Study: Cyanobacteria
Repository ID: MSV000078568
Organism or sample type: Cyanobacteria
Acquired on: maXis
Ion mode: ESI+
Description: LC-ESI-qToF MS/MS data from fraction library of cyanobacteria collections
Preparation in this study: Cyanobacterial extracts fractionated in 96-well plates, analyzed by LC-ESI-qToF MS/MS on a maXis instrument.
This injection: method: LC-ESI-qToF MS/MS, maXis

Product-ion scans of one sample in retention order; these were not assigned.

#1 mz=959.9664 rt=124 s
# HIGH, 50-100%
959.967
# LOW, 0-15%
463.869	789.041	858.669	477.279	745.155	135.065	771.600	748.397	744.661

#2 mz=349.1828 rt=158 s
# HIGH, 50-100%
349.182
# LOW, 0-15%
318.068	156.095	270.967	245.051	347.258	287.930	320.897	277.927	347.025	155.085	237.121	271.134	288.126	347.162	254.893	335.192	338.894	232.950	248.173	262.129	275.170	291.225	343.906	230.892	232.847	247.973	248.898	300.897	228.085

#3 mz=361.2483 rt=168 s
# HIGH, 50-100%
361.249
# LOW, 0-15%
359.249	179.967	182.979	149.137	226.133	263.099	285.150	285.214	301.067	219.997	263.988	345.270	203.135	286.042	161.131	232.079	243.145	284.210	227.142	239.068	272.203	295.093	173.093	173.132	233.093	255.217	282.137	217.105	261.179	344.224	139.085	201.055	231.128	302.112	359.218

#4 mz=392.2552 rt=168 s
# HIGH, 50-100%
392.254
# LOW, 0-15%
390.251	346.250	187.147	389.231	283.054	331.160	135.079	324.189	390.201	151.003	293.130	241.085	331.069	150.858	174.079	218.877	174.124	202.087	305.874	320.152	334.107	312.977	148.128	161.128	176.117	200.116	210.182	214.121	271.199	298.106	348.264	171.971	377.184	151.071	199.034

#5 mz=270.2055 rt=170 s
# HIGH, 50-100%
270.207
# LOW, 0-15%
182.108	236.202	193.048	143.073	225.223	206.201	219.042	221.176	192.174	243.107	210.152	220.178	150.131	228.924	240.094	107.086	151.975	218.188	168.931	197.073	252.320	177.989	160.003	170.019	179.170	180.944	208.175	228.016	109.098	128.969	205.202	252.193	268.228	192.137	195.097

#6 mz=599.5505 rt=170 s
# HIGH, 50-100%
599.544
# MID, 15-50%
348.294
# LOW, 0-15%
487.429	460.416	543.740	140.141	251.041	560.962	329.145	141.144	329.246	459.165	154.189	346.283	372.994	519.135	461.403	506.914	553.234	559.648	441.156	306.003	361.139	560.543	510.712	386.142	471.132	495.414	596.368	428.201	428.873	486.430	501.189	360.273	497.423	239.087

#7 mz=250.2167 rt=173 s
# HIGH, 50-100%
250.217
# LOW, 0-15%
190.161	161.143	193.083	234.936	130.104	202.092	51.080	248.123	232.213	133.102	168.918	176.143	230.185	211.097	229.090	233.087	151.059	112.114	191.175	198.986	180.048	188.024	188.898	126.014	215.034	172.993	193.040	215.107	122.053	149.904	192.172	218.995	110.094	247.966	126.864

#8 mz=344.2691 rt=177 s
# HIGH, 50-100%
344.269
# LOW, 0-15%
109.100	184.136	145.118	327.236	342.239	190.161	191.032	243.169	314.264	182.933	274.236	203.135	269.044	316.692	147.110	226.174	320.394	283.057	328.258	173.046	329.116	145.100	199.145	229.196	323.222	215.139	285.224	286.227	123.115	232.076	272.078	282.063	324.034	342.181	135.121

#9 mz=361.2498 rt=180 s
# HIGH, 50-100%
361.248
# MID, 15-50%
359.231
# LOW, 0-15%
315.239	316.275	313.118	193.145	344.135	315.273	359.139	325.182	119.085	175.107	277.944	285.093	347.322	165.103	229.115	235.097	283.097	329.861	121.109	185.134	340.108	247.058	279.073	265.102	344.656	290.886	313.150	325.125	358.995	162.108	210.078	264.046	289.963	292.061

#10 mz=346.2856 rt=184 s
# HIGH, 50-100%
346.285
# LOW, 0-15%
328.275	344.272	201.162	257.129	245.119	295.069	199.073	271.154	285.069	293.219	311.908	183.033	268.078	149.062	157.104	265.079	266.175	274.896	145.106	187.146	205.157	238.899	253.111	124.091	127.086	179.035	271.101	273.153	328.099	137.094	243.213	200.156	329.279	158.103	165.037

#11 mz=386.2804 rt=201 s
# HIGH, 50-100%
386.279
# LOW, 0-15%
128.051	310.921	311.946	116.053	312.115	365.171	350.176	248.898	366.027	118.090	215.179	308.008	357.954	241.199	189.081	196.041	277.141	344.172	383.312	384.759	319.084	334.362	346.906	348.145	293.140	228.888	343.146	147.110	289.959	227.181	271.238	308.903	230.962	187.146	284.895

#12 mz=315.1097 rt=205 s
# HIGH, 50-100%
315.108
# LOW, 0-15%
235.125	216.086	304.244	179.989	300.934	260.742	263.138	199.098	230.889	155.137	267.157	282.990	140.143	259.089	217.096	179.965	183.170	254.138	272.143	305.669	91.055	271.158	279.149	300.157	312.963	234.096	271.134	313.214	168.091	230.959	215.082	259.111	291.157	295.911	160.025
